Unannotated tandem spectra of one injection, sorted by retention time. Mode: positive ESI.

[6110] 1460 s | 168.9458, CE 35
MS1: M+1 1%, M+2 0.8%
62.9825 = 1.4
128.9536 = 100.0

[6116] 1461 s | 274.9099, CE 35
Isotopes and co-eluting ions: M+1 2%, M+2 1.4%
128.9536 = 100.0
234.9178 = 5.4
274.9102 = 7.5

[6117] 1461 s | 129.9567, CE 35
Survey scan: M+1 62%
62.9825 = 16.1
129.9571 = 100.0

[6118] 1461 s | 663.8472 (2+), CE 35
128.9536 = 71.7
446.8461 = 100.0
447.3479 = 4.9
552.8094 = 1.4
658.7739 = 5.4
764.7392 = 26.2
765.7407 = 1.0
800.7615 = 2.7

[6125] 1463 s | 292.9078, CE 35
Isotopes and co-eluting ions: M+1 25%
128.9536 = 100.0
146.9257 = 1.2
226.9364 = 6.0
234.9178 = 3.1
266.9291 = 1.0
274.9101 = 4.1
292.9081 = 13.4

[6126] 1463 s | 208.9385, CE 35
128.9537 = 100.0

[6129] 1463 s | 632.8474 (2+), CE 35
128.9536 = 61.7
234.9177 = 2.0
340.8819 = 7.3
358.8924 = 2.0
446.8461 = 100.0
447.3491 = 2.1
464.8571 = 5.2
658.7745 = 1.1
764.7390 = 9.7

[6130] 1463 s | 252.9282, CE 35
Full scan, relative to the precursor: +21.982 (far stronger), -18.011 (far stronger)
128.9536 = 100.0
226.9361 = 1.5
234.9178 = 8.6
252.9282 = 1.5

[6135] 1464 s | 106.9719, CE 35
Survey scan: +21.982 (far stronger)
68.1059 = 100.0
70.3720 = 69.3
93.8772 = 74.2

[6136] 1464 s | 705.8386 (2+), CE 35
128.9537 = 66.7
446.8466 = 13.3
466.8429 = 100.0
467.3446 = 4.8
658.7751 = 5.6
764.7395 = 26.3
800.7619 = 2.5
822.7427 = 13.9
870.7038 = 6.0
888.7158 = 1.9

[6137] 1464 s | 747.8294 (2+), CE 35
128.9537 = 100.0
219.1674 = 1.1
499.8288 = 81.4
500.3305 = 5.2
658.7754 = 4.8
764.7399 = 8.9
870.7039 = 46.0
871.7079 = 2.7
888.7147 = 18.6

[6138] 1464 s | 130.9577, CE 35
62.9825 = 15.6
70.0967 = 0.6
93.8917 = 0.6
130.9579 = 100.0

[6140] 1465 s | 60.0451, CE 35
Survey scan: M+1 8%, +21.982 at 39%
60.0452 = 100.0

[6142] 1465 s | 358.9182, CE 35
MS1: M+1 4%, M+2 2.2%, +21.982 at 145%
62.9825 = 1.0
128.9536 = 100.0
234.9178 = 7.9
252.9283 = 1.4
340.8818 = 19.7

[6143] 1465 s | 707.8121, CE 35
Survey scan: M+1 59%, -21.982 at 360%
62.9825 = 2.2
128.9536 = 100.0
552.8106 = 6.7

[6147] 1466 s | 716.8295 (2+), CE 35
128.9536 = 85.2
340.8819 = 7.0
446.8462 = 41.6
464.8569 = 3.7
486.8387 = 100.0
499.8284 = 27.9
504.8495 = 5.7
764.7401 = 3.4
870.7032 = 26.5
888.7141 = 7.8

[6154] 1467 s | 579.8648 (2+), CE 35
128.9537 = 100.0
204.2226 = 1.4
217.6096 = 3.2
217.6221 = 2.4
393.8641 = 37.7
393.8923 = 2.1
552.8115 = 3.6
658.7754 = 43.9
719.8638 = 1.4
879.1106 = 1.3

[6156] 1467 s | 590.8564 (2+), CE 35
128.9536 = 100.0
413.8601 = 61.3
414.3622 = 3.3
512.8698 = 1.4
538.8500 = 2.1
552.8102 = 3.0
658.7751 = 25.3
698.7675 = 27.8
699.7711 = 1.1
764.7410 = 1.3

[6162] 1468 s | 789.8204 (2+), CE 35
128.9537 = 100.0
519.8253 = 6.5
658.7755 = 2.0
764.7394 = 9.4
870.7037 = 20.0
888.7141 = 5.3
910.6960 = 77.4
911.6990 = 4.2

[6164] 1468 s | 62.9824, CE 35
50.2095 = 1.4
55.4334 = 1.5
57.6800 = 1.3
60.8626 = 1.5
62.9825 = 100.0

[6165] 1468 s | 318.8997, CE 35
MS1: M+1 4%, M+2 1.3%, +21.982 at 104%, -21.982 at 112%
128.9537 = 100.0
234.9178 = 6.1
274.9103 = 27.5
301.9982 = 1.5

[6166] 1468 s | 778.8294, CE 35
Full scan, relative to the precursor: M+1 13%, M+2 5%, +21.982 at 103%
128.9536 = 66.6
219.2604 = 2.5
234.9180 = 1.2
340.8820 = 8.9
358.8924 = 3.1
380.8734 = 1.4
446.8461 = 38.1
464.8577 = 3.4
486.8388 = 100.0
504.8499 = 6.4

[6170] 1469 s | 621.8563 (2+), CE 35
128.9537 = 100.0
301.9982 = 2.7
413.8603 = 76.7
414.3630 = 2.8
552.8125 = 2.2
658.7756 = 26.3
658.8366 = 1.6
698.7678 = 29.6
714.5439 = 1.5
764.7407 = 1.2

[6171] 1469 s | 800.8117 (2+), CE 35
128.9537 = 63.2
446.8466 = 2.4
552.8106 = 100.0
553.3125 = 1.8
764.7393 = 2.5
870.7037 = 2.9
976.6677 = 18.1
977.6697 = 1.0

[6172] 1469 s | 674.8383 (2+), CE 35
128.9537 = 98.0
446.8464 = 21.1
466.8427 = 100.0
467.3447 = 6.0
658.7752 = 8.5
764.7395 = 32.7
800.7614 = 2.6
822.7426 = 16.1
870.7040 = 7.7
888.7141 = 2.6

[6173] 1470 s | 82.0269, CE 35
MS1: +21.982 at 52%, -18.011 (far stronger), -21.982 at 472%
56.9655 = 12.9
62.0245 = 4.2
64.9973 = 4.6
71.0298 = 100.0
80.0350 = 33.1

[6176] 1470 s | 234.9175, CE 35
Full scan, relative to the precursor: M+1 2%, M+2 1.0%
62.9825 = 1.3
128.9536 = 100.0

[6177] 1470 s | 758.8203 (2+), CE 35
128.9536 = 100.0
519.8248 = 1.9
658.7756 = 1.8
764.7393 = 8.7
870.7034 = 17.5
888.7141 = 5.8
910.6954 = 70.6
911.6990 = 3.5

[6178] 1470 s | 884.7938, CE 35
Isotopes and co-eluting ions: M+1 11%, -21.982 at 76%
62.9825 = 1.6
128.9536 = 100.0
446.8465 = 2.1
552.8107 = 19.3
592.8031 = 50.4
605.7927 = 26.4
606.2948 = 1.4

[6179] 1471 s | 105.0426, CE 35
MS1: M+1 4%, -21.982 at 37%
61.8874 = 52.7
69.0259 = 50.0
69.9904 = 62.9
87.0558 = 100.0

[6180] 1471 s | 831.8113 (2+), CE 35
128.9537 = 66.2
552.8107 = 100.0
553.3121 = 6.4
658.7760 = 1.4
764.7394 = 6.5
870.7037 = 8.6
888.7138 = 1.4
976.6679 = 48.6
977.6716 = 2.6
994.6794 = 3.0

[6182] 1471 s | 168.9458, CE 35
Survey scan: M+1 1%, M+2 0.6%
62.9825 = 1.4
128.9536 = 100.0

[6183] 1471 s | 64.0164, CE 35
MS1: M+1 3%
50.3923 = 87.0
54.4624 = 75.9
55.5762 = 82.7
60.1971 = 81.9
62.3381 = 100.0
62.3474 = 80.0

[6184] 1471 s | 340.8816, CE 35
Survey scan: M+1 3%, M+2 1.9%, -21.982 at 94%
128.9536 = 100.0
234.9178 = 8.4
252.9284 = 1.3
340.8820 = 13.0

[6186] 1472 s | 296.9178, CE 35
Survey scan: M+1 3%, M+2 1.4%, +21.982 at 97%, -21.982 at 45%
70.0564 = 1.8
72.9690 = 1.8
120.1374 = 2.2
128.9536 = 100.0
162.8214 = 1.9
171.0134 = 2.1
177.8712 = 2.0
234.9178 = 36.0
252.9290 = 2.3
269.2556 = 2.2

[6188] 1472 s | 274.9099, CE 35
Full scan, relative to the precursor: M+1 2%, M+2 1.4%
128.9536 = 100.0
234.9177 = 5.9
274.9101 = 7.2

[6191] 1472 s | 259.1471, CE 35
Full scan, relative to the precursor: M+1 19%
128.9536 = 100.0
185.7914 = 8.2
199.9517 = 6.8

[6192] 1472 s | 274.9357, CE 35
128.9536 = 100.0
234.9178 = 4.9

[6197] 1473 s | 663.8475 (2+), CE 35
128.9536 = 81.2
219.2214 = 1.8
446.8462 = 100.0
447.3483 = 5.6
552.8111 = 1.0
658.7751 = 4.1
764.7391 = 30.3
800.7596 = 2.9

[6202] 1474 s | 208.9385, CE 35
128.9536 = 100.0

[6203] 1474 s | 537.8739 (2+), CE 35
128.9537 = 100.0
250.5490 = 3.8
350.3184 = 3.8
360.8779 = 39.2
446.8497 = 4.4
486.8381 = 4.0
552.8113 = 14.8
592.8035 = 44.4
693.1138 = 4.0
716.2464 = 5.0

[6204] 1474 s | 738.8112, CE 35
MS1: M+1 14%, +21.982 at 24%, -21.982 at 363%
62.9825 = 1.6
128.9536 = 100.0
340.8817 = 1.1
446.8465 = 1.8
552.8104 = 41.9

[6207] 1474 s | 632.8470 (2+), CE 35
128.9537 = 64.7
214.3185 = 2.3
234.9177 = 2.1
340.8819 = 7.4
358.8920 = 2.0
446.8462 = 100.0
447.3478 = 1.3
464.8570 = 5.4
658.7766 = 1.4
764.7393 = 11.2

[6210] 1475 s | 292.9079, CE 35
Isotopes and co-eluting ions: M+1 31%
128.9537 = 100.0
146.9257 = 3.4
226.9365 = 6.8
234.9176 = 2.2
274.9103 = 6.0
292.9081 = 14.0

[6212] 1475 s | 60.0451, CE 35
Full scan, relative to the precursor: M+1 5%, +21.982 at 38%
60.0452 = 100.0

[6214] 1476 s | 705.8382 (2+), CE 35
128.9537 = 79.2
446.8461 = 14.6
466.8427 = 100.0
467.3446 = 5.0
658.7748 = 7.0
764.7390 = 30.3
800.7577 = 2.3
804.7339 = 2.0
822.7422 = 15.6
870.7040 = 6.5

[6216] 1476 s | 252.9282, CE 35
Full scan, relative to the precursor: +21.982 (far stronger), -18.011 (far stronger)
128.9536 = 100.0
234.9178 = 9.2
252.9284 = 1.6

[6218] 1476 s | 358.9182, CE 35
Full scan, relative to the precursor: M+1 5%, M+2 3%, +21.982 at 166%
128.9536 = 100.0
234.9178 = 7.8
340.8820 = 25.0

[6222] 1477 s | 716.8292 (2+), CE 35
128.9536 = 91.6
340.8820 = 7.2
446.8463 = 40.9
464.8572 = 3.2
486.8387 = 100.0
499.8285 = 30.7
504.8496 = 5.9
764.7392 = 3.8
870.7033 = 29.0
888.7145 = 7.3

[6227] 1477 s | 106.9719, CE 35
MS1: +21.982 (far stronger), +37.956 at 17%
61.9182 = 90.3
64.7650 = 87.7
67.3771 = 99.1
67.4787 = 94.5
67.4812 = 99.3
70.3415 = 96.6
104.1296 = 100.0

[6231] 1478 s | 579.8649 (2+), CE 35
99.5717 = 1.4
128.9537 = 100.0
173.1636 = 1.3
393.8637 = 28.3
394.3633 = 1.5
552.8101 = 2.2
658.7751 = 39.9
659.7779 = 2.2
716.2656 = 2.2
716.3260 = 2.1

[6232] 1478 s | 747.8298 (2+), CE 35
128.9536 = 100.0
217.6060 = 1.2
499.8284 = 76.9
500.3301 = 4.3
658.7747 = 4.7
764.7398 = 8.4
870.7034 = 48.9
871.7079 = 2.9
888.7138 = 15.5

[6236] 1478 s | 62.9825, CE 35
54.7142 = 1.4
62.9825 = 100.0

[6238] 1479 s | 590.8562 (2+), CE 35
128.9536 = 100.0
413.8600 = 56.6
414.3623 = 2.8
538.8488 = 1.3
552.8098 = 3.4
658.7747 = 24.6
659.7773 = 1.2
698.7675 = 28.1
699.7665 = 1.2
764.7357 = 1.3

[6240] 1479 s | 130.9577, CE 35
62.9825 = 16.6
64.9868 = 0.6
130.9579 = 100.0

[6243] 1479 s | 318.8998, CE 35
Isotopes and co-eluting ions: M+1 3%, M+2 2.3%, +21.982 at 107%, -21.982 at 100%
128.9536 = 100.0
234.9177 = 5.6
274.9101 = 28.3
301.9993 = 1.1

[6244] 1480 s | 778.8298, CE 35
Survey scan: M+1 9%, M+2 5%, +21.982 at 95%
128.9536 = 56.2
213.9175 = 6.2
340.8823 = 8.4
358.8922 = 2.5
446.8463 = 32.4
464.8574 = 2.8
486.8389 = 100.0
504.8499 = 5.5

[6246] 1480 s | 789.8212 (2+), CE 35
128.9536 = 100.0
519.8249 = 6.8
658.7756 = 1.6
764.7391 = 9.6
870.7034 = 20.0
888.7147 = 4.5
910.6959 = 77.5
911.6992 = 4.6

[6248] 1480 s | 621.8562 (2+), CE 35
128.9536 = 100.0
413.8599 = 90.3
414.3623 = 3.1
552.8123 = 4.0
658.7741 = 28.8
698.7673 = 29.5
714.7090 = 1.7

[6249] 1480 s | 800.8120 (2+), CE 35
128.9536 = 58.2
446.8462 = 2.4
552.8103 = 100.0
553.3122 = 2.2
764.7398 = 2.3
870.7032 = 2.6
976.6672 = 17.6

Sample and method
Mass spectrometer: Q Exactive
Method: HILIC positive mode DDA
Run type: blank
Title: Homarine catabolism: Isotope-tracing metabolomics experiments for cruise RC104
